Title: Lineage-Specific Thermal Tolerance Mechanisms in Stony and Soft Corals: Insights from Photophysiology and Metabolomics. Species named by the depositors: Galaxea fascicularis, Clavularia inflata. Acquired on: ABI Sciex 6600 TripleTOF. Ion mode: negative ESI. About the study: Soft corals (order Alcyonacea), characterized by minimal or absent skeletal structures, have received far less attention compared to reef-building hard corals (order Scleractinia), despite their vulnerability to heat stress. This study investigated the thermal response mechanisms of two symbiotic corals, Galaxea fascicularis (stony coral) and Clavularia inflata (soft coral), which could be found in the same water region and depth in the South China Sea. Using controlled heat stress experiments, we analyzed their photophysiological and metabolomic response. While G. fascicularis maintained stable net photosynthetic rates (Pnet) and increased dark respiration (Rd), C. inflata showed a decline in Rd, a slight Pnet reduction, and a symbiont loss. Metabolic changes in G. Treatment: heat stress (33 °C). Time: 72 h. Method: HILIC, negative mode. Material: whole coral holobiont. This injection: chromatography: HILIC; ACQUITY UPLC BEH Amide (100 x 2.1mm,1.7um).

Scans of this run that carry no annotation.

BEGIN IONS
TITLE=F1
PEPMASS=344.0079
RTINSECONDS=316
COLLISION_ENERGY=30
61.9928 12
98.0241 10
100.9341 80
116.9263 33
165.0391 33
192.9808 14
218.9621 37
230.9598 100
248.9699 52
263.9561 8
267.0017 8
END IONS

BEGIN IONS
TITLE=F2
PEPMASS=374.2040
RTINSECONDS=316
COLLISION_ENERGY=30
59.0142 4
61.9890 29
74.0276 8
144.1172 23
172.1126 13
227.1365 7
258.1789 8
270.1881 100
288.1999 37
344.1961 72
END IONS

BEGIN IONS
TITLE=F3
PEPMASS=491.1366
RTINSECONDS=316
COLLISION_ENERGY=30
61.9884 100
244.0844 6
245.0797 7
245.0936 3
246.0880 15
END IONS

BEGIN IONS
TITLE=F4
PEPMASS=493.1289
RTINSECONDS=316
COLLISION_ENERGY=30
61.9875 100
END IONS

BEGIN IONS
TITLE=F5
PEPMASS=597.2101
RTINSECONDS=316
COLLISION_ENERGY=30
150.0536 4
244.0813 100
END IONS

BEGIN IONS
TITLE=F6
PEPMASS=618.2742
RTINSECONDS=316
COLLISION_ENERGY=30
244.0835 8
265.1450 100
574.2970 4
END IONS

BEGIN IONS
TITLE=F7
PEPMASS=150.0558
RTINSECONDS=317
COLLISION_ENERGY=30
121.0313 100
END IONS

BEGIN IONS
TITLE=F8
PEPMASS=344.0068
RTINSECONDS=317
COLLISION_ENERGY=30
72.9923 13
100.9330 100
116.9270 26
138.0553 17
165.0423 42
180.0616 24
183.0586 16
189.0061 20
218.9601 18
236.9714 14
245.9781 9
248.9728 42
263.9925 15
282.0329 20
END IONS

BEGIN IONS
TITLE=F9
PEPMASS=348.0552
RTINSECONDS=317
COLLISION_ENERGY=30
138.9841 22
138.9948 24
150.0573 25
167.0573 27
175.0267 52
176.0313 37
190.0464 90
193.0401 43
208.0591 100
226.0684 39
234.0716 26
237.0428 42
253.0044 88
271.0111 94
END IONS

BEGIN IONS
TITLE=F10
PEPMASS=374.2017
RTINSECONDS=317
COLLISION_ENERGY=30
61.9834 12
104.0375 53
144.1080 89
154.0651 27
186.1339 40
200.0486 21
227.1316 33
252.1324 23
269.1569 61
270.1927 61
287.1760 38
300.2134 51
344.2010 27
374.2058 100
END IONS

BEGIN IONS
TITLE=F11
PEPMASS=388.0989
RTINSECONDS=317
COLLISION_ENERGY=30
61.9873 33
61.9945 22
142.0509 100
END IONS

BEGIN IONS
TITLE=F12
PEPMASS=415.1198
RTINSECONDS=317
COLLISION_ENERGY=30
61.9890 100
126.0275 4
197.0896 8
237.0777 4
336.1891 3
END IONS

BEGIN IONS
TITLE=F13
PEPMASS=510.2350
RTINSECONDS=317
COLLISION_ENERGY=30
244.0831 15
265.1436 100
END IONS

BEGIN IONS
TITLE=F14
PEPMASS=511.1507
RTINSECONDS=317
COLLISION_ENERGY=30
150.0546 8
167.0574 3
226.0667 5
244.0825 100
248.0597 5
265.1485 7
266.0635 5
266.1496 6
511.1518 34
END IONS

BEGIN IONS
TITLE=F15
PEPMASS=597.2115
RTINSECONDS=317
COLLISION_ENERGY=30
150.0555 3
244.0809 100
END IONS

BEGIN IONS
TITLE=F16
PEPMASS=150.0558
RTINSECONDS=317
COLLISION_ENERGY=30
121.0353 100
END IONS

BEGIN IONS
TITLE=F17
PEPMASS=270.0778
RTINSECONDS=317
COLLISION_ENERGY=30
42.9997 21
61.0122 59
149.0462 100
END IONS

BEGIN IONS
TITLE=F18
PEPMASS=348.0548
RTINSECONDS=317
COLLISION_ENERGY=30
114.0215 40
123.0580 53
167.0606 40
175.0272 43
176.0387 36
190.0515 90
193.0336 47
193.0537 85
208.0645 59
226.0695 57
234.0576 42
237.0443 100
271.0079 76
271.0223 62
END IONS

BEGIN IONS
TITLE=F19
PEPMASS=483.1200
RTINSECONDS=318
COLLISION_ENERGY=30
224.0415 4
244.0832 9
483.1226 100
END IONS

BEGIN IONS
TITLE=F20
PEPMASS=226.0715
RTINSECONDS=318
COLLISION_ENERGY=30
61.9890 100
END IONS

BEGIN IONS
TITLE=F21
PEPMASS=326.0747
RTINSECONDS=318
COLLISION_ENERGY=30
110.0606 100
150.0576 58
167.0591 62
209.0065 57
211.0366 46
END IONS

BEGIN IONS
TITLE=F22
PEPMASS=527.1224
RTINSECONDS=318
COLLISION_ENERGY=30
150.0584 17
200.0786 10
244.0813 100
469.1181 20
END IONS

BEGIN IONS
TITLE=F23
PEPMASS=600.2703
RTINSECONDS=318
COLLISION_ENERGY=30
244.0782 21
245.0768 11
384.1522 13
570.2510 65
600.2644 100
END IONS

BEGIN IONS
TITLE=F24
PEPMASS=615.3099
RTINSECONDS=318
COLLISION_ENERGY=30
228.0522 2
329.1615 7
514.2541 4
571.2845 44
615.3144 100
END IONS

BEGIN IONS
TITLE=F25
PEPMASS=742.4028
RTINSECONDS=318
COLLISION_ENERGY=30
698.3792 13
698.4033 4
742.4103 100
END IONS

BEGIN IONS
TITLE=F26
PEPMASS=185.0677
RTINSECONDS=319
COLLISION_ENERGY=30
148.9740 100
END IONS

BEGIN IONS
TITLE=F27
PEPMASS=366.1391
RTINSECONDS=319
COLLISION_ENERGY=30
55.0187 68
58.0332 24
61.9907 38
83.0141 73
142.0485 100
246.0103 13
304.0078 42
END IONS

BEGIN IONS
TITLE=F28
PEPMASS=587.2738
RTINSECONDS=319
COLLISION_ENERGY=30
59.0132 2
245.0845 7
527.1082 2
543.2928 4
557.2731 18
557.3012 6
557.3353 6
587.2817 100
END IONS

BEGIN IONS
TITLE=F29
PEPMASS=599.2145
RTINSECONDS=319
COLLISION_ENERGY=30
150.0575 12
201.0972 4
228.0735 3
244.0798 100
245.0843 32
245.0976 5
246.0877 33
581.3493 5
END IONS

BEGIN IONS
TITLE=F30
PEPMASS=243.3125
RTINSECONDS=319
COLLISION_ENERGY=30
42.0001 42
59.0137 100
61.9896 26
END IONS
